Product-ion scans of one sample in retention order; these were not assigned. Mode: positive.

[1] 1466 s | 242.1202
81.0018 / 5 | 109.9485 / 4 | 138.1613 / 5 | 141.1210 / 5 | 169.1431 / 35 | 178.1785 / 6 | 181.9710 / 59 | 182.9080 / 20 | 183.9671 / 11 | 186.1189 / 4 | 195.9067 / 21 | 197.1562 / 6 | 198.1228 / 8 | 200.0933 / 27 | 206.1671 / 21 | 223.2796 / 12 | 224.1041 / 100 | 225.2630 / 31

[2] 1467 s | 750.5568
620.4129 / 6 | 663.4588 / 13 | 665.3435 / 10 | 676.4989 / 6 | 687.4158 / 11 | 690.5432 / 14 | 691.8160 / 14 | 692.4161 / 14 | 714.0816 / 9 | 715.4556 / 26 | 716.6246 / 4 | 723.8020 / 5 | 731.8752 / 14 | 732.5829 / 36 | 733.5804 / 8 | 741.0786 / 5 | 742.2570 / 5 | 750.5588 / 100

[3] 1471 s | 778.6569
731.3911 / 6 | 742.2580 / 3 | 743.4407 / 100 | 760.6867 / 13 | 761.5237 / 20

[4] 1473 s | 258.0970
69.0287 / 4 | 104.1402 / 4 | 107.0101 / 6 | 109.0873 / 6 | 123.0420 / 4 | 137.1521 / 5 | 142.1870 / 4 | 158.0647 / 5 | 170.0926 / 9 | 175.0259 / 10 | 186.1733 / 5 | 187.1947 / 4 | 192.1411 / 4 | 198.1853 / 13 | 200.2360 / 12 | 222.2519 / 4 | 240.0280 / 57 | 241.0706 / 100

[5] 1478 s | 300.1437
101.9684 / 40 | 114.9514 / 22 | 124.9214 / 11 | 165.2147 / 14 | 173.1874 / 30 | 180.1193 / 11 | 188.9770 / 20 | 195.1125 / 10 | 198.9229 / 14 | 212.1529 / 11 | 222.1154 / 27 | 239.9814 / 43 | 241.1374 / 61 | 245.1049 / 16 | 258.2753 / 19 | 264.2321 / 32 | 282.1613 / 44 | 283.1775 / 100

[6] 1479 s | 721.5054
97.0501 / 32 | 108.0358 / 30 | 123.0415 / 88 | 137.0566 / 38 | 137.1588 / 33 | 181.0838 / 60 | 211.0947 / 52 | 253.1421 / 39 | 255.1204 / 51 | 324.4029 / 39 | 357.1470 / 45 | 371.1643 / 100 | 372.1666 / 60 | 444.8412 / 42 | 465.8136 / 34 | 467.7928 / 31 | 661.4435 / 37 | 667.4782 / 49

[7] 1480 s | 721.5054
343.1943 / 9 | 533.4545 / 11 | 580.4041 / 10 | 591.3742 / 13 | 594.4155 / 18 | 595.3817 / 15 | 636.4651 / 27 | 637.2937 / 13 | 660.5571 / 23 | 661.4897 / 80 | 663.3376 / 15 | 665.2973 / 10 | 685.5154 / 35 | 686.6576 / 13 | 702.7360 / 35 | 703.5758 / 100 | 704.5875 / 42 | 712.8791 / 10

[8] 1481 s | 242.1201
98.0889 / 6 | 153.0916 / 4 | 156.1599 / 6 | 157.1688 / 6 | 166.0643 / 4 | 169.1263 / 25 | 182.0064 / 90 | 183.1710 / 22 | 184.1541 / 15 | 185.1619 / 8 | 194.1484 / 6 | 196.1481 / 18 | 197.2367 / 4 | 200.0781 / 20 | 207.1735 / 11 | 223.0716 / 15 | 224.1116 / 100 | 225.2097 / 40

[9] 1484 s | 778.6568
731.5118 / 5 | 743.4799 / 100 | 760.6376 / 12 | 761.5303 / 19

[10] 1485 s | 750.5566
425.2404 / 16 | 595.8491 / 16 | 662.3118 / 18 | 663.3132 / 31 | 665.0892 / 44 | 676.5284 / 14 | 687.3327 / 41 | 690.5519 / 43 | 691.3920 / 18 | 692.3967 / 54 | 693.4363 / 19 | 704.4760 / 26 | 714.5569 / 30 | 715.4850 / 70 | 731.7416 / 24 | 732.5151 / 100 | 733.4510 / 66 | 741.9041 / 14

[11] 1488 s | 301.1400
95.1105 / 10 | 107.0217 / 14 | 113.1239 / 11 | 115.0431 / 10 | 122.0583 / 15 | 171.1077 / 28 | 182.7833 / 17 | 205.1613 / 17 | 210.1588 / 16 | 219.0879 / 10 | 240.2398 / 100 | 241.0473 / 22 | 243.0924 / 12 | 245.1643 / 70 | 255.1828 / 47 | 259.1222 / 34 | 283.1112 / 61 | 284.0663 / 10

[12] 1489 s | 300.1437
80.8816 / 8 | 114.1287 / 22 | 123.0581 / 17 | 124.0897 / 12 | 127.9678 / 8 | 129.0049 / 9 | 137.0304 / 11 | 179.0664 / 23 | 186.1861 / 15 | 194.0409 / 10 | 196.0869 / 6 | 215.0471 / 19 | 223.0275 / 12 | 240.2627 / 14 | 241.9418 / 17 | 282.0109 / 62 | 283.1557 / 100 | 284.0926 / 13

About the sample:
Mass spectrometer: LTQ Velos ETD
Run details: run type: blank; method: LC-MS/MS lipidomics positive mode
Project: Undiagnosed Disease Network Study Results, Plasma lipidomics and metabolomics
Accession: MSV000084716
